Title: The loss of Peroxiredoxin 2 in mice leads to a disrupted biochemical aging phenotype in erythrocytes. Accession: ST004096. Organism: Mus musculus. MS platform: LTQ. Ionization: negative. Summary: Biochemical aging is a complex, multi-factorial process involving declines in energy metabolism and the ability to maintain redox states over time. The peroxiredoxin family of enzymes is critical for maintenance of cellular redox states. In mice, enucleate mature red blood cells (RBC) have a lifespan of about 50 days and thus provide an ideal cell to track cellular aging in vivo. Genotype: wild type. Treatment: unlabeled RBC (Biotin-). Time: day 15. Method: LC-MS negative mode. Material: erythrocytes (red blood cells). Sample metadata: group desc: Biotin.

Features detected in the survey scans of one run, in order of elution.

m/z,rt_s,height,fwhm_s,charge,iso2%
204.2,228,3.4e3,3,-,-
280.4,228,3.2e3,9,-,-
601.2,228,1.9e3,3,-,-
367.5,228,1.9e3,3,-,-
246.3,228,1.4e3,7,-,-
343.5,228,2.3e3,2,-,-
274.7,228,1.8e3,3,-,-
378.9,228,1.7e3,7,-,-
590.2,228,1.6e3,5,1,-
482.2,228,1.6e3,3,-,-
540.0,228,1.6e3,4,-,-
386.7,228,1.5e3,4,-,-
395.5,228,1.4e3,4,-,-
122.4,229,1.3e4,6,-,-
344.0,229,2.0e3,2,-,-
417.0,229,1.5e3,7,-,-
403.0,229,1.5e3,7,-,-
291.2,229,1.5e3,3,-,-
211.1,229,5.8e3,8,-,-
501.3,229,1.7e3,5,-,-
480.7,229,1.6e3,3,-,-
394.9,229,1.5e3,7,-,-
585.7,229,1.5e3,3,1,-
773.1,229,1.4e3,3,-,-
474.6,229,1.4e3,2,-,-
493.7,229,1.4e3,7,-,-
267.1,230,3.9e3,11,-,-
329.2,230,3.6e3,4,-,-
387.1,230,2.0e3,5,-,-
374.2,230,1.4e3,4,-,-
228.3,230,6.7e3,9,-,-
265.0,230,1.8e3,4,-,-
502.2,230,1.8e3,7,-,-
263.1,230,1.6e3,9,-,-
302.2,230,1.6e3,6,-,-
484.2,230,1.4e3,6,-,-
375.2,230,1.3e3,2,-,-
518.2,231,1.6e3,11,-,-
490.8,231,1.5e3,11,-,-
580.4,231,1.3e3,4,-,-
